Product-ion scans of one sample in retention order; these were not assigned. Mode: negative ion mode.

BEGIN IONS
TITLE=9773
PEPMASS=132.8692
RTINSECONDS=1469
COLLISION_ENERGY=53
132.869 999
63.229 135
73.069 115
62.315 112
END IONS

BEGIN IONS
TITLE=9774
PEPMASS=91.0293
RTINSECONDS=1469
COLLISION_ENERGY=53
91.029 999
81.531 703
86.408 648
67.434 549
65.028 528
END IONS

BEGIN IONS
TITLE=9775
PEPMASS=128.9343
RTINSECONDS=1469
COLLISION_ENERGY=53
84.944 999
82.836 369
103.275 359
54.360 334
99.828 318
69.225 300
60.507 289
51.770 276
END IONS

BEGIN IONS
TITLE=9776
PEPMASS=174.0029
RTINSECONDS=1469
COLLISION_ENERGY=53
61.988 999
91.975 94
125.640 83
142.022 77
90.474 76
90.482 73
67.325 69
67.219 66
90.469 64
65.872 61
56.676 59
END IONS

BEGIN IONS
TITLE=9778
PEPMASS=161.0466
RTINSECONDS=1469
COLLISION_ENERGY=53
101.751 999
106.083 952
79.549 931
80.288 883
62.525 859
65.429 856
END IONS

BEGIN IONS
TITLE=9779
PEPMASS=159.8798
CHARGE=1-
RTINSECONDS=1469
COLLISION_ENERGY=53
70.353 999
146.987 943
76.644 909
66.192 824
END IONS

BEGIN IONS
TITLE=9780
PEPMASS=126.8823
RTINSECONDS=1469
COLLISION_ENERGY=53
82.947 999
75.289 487
72.715 420
79.912 386
65.522 383
61.709 358
50.269 304
55.811 303
END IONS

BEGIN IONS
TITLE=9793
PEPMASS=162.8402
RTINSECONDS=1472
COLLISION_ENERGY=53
162.840 999
140.177 119
107.978 100
119.042 93
58.906 92
154.036 90
END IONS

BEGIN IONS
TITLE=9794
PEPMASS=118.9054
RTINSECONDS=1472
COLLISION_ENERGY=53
104.969 999
76.630 981
99.723 924
76.265 908
116.921 905
66.916 838
70.318 831
END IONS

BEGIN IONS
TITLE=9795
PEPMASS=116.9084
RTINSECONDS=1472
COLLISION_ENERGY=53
99.927 999
96.027 264
51.021 180
END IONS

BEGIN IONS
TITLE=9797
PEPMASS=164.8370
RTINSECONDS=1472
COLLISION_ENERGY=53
164.836 999
91.975 507
119.795 435
61.335 327
54.574 291
END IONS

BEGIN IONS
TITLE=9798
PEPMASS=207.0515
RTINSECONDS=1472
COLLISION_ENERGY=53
157.795 999
83.666 961
54.221 945
102.365 921
97.584 890
181.133 882
93.157 869
75.144 834
77.426 825
74.554 809
57.635 750
END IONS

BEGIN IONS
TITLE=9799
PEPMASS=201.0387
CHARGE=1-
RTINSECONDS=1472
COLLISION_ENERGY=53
89.025 999
125.056 302
60.833 267
166.417 266
130.629 249
108.799 223
55.944 209
50.518 208
END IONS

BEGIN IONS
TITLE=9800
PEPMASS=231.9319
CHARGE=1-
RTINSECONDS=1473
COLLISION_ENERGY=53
131.087 999
195.085 940
74.009 848
61.993 815
END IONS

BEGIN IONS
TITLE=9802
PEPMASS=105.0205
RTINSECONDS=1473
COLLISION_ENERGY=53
70.905 999
86.242 993
69.865 959
62.109 905
89.526 900
57.994 899
59.014 892
69.519 878
58.326 799
END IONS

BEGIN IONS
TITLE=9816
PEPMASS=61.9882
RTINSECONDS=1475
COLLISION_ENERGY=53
61.988 999
END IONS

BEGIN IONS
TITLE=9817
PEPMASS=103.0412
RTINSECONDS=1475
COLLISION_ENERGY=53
57.034 999
103.041 915
73.030 782
59.014 557
70.103 377
54.906 361
52.029 346
END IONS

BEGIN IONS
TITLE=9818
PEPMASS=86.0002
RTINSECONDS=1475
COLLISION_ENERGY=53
86.000 999
72.829 427
70.481 412
55.350 410
79.998 408
61.979 348
END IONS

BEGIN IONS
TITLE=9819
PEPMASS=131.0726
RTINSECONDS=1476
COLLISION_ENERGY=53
70.837 999
108.025 978
91.976 942
72.115 881
53.085 828
74.162 810
END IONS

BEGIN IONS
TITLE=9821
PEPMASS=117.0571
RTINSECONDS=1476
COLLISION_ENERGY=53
99.927 999
71.050 688
73.030 565
END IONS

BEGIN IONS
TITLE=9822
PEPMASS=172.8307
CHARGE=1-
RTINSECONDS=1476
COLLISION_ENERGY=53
172.831 999
154.949 878
164.052 542
170.008 536
65.907 477
END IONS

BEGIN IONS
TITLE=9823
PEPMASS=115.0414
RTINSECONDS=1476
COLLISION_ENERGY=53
99.479 999
END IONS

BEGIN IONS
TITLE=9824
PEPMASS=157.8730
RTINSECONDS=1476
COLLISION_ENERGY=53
57.976 999
106.724 203
121.842 188
79.221 177
72.280 164
75.070 161
118.501 155
59.561 150
83.401 150
57.380 141
61.361 139
END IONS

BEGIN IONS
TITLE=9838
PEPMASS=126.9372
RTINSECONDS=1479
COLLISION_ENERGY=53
82.947 999
115.053 494
70.975 380
52.999 360
END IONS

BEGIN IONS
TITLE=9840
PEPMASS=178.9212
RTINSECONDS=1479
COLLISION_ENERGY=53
73.812 999
144.063 961
106.595 944
101.604 904
END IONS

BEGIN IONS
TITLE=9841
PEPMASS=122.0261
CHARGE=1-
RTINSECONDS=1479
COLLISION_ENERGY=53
94.030 999
61.988 739
67.031 603
57.308 506
END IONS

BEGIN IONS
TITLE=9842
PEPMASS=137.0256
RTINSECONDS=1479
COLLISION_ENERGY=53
93.036 999
91.976 272
86.460 216
65.676 213
58.797 210
END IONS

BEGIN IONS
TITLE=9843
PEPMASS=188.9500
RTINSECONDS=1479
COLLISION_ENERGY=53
144.961 999
90.182 624
65.948 553
END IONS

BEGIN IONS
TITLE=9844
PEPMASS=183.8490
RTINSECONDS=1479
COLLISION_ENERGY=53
57.976 999
67.875 466
63.331 446
56.203 408
END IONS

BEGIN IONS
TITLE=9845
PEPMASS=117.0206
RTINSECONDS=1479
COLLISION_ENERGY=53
99.927 999
73.921 332
99.881 317
END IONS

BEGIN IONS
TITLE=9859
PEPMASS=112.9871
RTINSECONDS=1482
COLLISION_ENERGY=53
68.996 999
84.849 209
92.056 193
85.760 189
68.999 187
96.338 187
72.460 169
END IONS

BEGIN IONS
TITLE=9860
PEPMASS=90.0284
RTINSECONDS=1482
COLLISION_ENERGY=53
90.028 999
77.339 62
84.760 55
61.037 54
59.541 53
84.750 51
64.641 49
END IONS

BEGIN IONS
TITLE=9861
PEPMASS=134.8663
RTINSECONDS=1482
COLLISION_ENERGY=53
134.867 999
89.025 63
68.857 39
78.830 33
67.354 30
62.219 30
67.210 27
END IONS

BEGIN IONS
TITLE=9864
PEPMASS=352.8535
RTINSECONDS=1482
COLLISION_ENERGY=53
91.973 999
91.978 654
86.090 467
209.183 465
166.124 461
52.997 353
END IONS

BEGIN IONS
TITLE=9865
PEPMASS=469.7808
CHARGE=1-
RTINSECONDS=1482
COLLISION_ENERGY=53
270.869 999
89.412 963
70.686 930
102.921 877
60.461 772
END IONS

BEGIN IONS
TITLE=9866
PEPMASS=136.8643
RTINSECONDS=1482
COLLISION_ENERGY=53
93.035 999
136.864 786
91.972 552
90.410 246
57.823 242
61.606 237
74.384 225
END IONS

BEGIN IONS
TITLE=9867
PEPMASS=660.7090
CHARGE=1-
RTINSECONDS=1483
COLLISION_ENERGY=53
631.465 999
374.213 924
499.744 918
125.838 862
257.893 812
69.000 791
90.904 759
86.953 757
146.904 748
232.190 734
69.004 716
73.916 638
END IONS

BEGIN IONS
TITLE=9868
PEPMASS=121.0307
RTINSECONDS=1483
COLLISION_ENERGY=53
121.031 999
67.514 340
66.704 315
50.223 251
END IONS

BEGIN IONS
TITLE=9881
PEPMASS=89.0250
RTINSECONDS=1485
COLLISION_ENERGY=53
89.025 999
71.014 29
87.009 17
END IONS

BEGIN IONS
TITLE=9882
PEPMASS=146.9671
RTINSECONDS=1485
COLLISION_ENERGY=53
61.988 999
102.950 104
87.926 72
89.025 64
END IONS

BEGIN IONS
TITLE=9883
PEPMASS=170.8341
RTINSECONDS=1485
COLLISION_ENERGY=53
170.834 999
126.883 358
73.756 278
106.048 269
END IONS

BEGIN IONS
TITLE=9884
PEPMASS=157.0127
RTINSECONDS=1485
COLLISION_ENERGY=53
89.025 999
72.747 217
64.553 205
62.359 202
105.744 196
56.254 177
53.293 146
END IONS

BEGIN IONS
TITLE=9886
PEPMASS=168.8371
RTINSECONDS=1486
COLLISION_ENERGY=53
168.837 999
165.163 648
133.149 608
67.469 600
78.795 581
76.668 571
59.562 507
END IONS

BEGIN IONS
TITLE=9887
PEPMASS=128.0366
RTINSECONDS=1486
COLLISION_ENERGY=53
128.037 999
68.089 767
112.393 729
105.541 717
88.501 708
117.894 700
END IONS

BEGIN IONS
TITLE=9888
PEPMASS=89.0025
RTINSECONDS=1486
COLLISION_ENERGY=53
71.014 999
87.009 780
END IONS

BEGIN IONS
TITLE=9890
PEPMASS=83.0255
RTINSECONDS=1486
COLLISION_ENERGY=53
83.025 999
59.054 491
58.611 452
67.759 437
68.967 423
57.551 422
END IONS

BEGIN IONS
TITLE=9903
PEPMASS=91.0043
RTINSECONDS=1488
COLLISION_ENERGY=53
83.156 999
87.378 895
59.249 834
88.984 749
77.894 740
55.370 739
75.591 732
53.521 724
72.263 706
END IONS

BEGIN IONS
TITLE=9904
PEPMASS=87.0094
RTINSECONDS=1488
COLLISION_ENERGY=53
87.009 999
66.747 368
58.075 286
52.502 281
50.541 276
END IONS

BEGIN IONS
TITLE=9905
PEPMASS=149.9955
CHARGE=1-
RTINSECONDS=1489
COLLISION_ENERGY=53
117.885 999
51.107 936
120.542 930
57.310 847
END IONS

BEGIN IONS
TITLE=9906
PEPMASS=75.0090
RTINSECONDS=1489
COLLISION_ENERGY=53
75.009 999
72.993 93
54.262 79
52.171 76
END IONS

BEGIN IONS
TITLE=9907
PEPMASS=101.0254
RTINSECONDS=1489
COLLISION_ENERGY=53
90.327 999
59.018 751
58.822 740
64.830 727
50.275 615
END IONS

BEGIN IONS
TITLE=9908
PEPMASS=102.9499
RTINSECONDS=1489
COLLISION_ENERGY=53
57.034 999
59.014 914
73.030 391
83.082 357
END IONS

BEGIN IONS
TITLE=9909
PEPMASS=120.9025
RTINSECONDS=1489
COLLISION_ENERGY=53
114.644 999
65.601 905
73.914 894
87.512 839
58.068 829
END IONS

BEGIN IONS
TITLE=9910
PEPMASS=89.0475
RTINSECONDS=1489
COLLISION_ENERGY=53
71.014 999
87.009 743
72.993 202
END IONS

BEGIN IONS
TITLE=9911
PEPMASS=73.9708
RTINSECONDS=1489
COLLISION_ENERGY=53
67.873 999
60.735 943
55.333 883
59.018 830
END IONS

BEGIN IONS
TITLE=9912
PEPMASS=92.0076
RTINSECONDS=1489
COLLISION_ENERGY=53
71.294 999
52.800 917
51.621 863
50.187 832
END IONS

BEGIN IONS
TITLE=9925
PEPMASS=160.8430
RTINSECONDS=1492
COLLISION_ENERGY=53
160.843 999
122.236 133
98.647 129
59.238 118
51.299 117
54.899 110
54.108 108
54.250 107
END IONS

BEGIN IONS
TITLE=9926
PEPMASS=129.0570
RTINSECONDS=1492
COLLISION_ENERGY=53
84.944 999
66.599 655
85.357 644
94.371 554
52.677 517
83.562 515
END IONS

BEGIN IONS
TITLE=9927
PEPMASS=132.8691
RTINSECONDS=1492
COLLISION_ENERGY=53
132.869 999
109.193 110
113.242 95
65.375 92
55.027 90
80.875 89
END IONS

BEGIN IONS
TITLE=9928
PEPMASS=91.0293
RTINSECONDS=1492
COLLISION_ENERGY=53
91.030 999
79.700 318
56.532 293
67.228 283
88.752 270
62.750 241
83.574 239
78.426 235
57.026 217
53.750 215
56.415 210
54.222 207
END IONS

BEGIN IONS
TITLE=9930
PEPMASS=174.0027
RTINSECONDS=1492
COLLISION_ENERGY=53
61.988 999
136.186 131
165.637 124
53.803 109
68.837 104
63.721 101
52.302 91
END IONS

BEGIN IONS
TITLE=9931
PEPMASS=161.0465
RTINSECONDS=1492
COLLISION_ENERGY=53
141.149 999
94.620 836
91.767 835
109.435 793
END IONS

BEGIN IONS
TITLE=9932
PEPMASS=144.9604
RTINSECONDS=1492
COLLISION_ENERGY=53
122.497 999
79.232 945
64.302 906
56.403 867
135.263 801
58.744 770
END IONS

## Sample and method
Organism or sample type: Rattus norvegicus
MS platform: Thermo Q Exactive Orbitrap
Preparation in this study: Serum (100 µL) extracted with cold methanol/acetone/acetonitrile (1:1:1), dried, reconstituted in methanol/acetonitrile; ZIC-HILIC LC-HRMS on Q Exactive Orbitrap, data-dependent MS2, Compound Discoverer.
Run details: material: serum; time: 3 weeks treatment; treatment: vehicle (saline); health: chronic social isolation (depression model); group: Chronic social isolation
Study: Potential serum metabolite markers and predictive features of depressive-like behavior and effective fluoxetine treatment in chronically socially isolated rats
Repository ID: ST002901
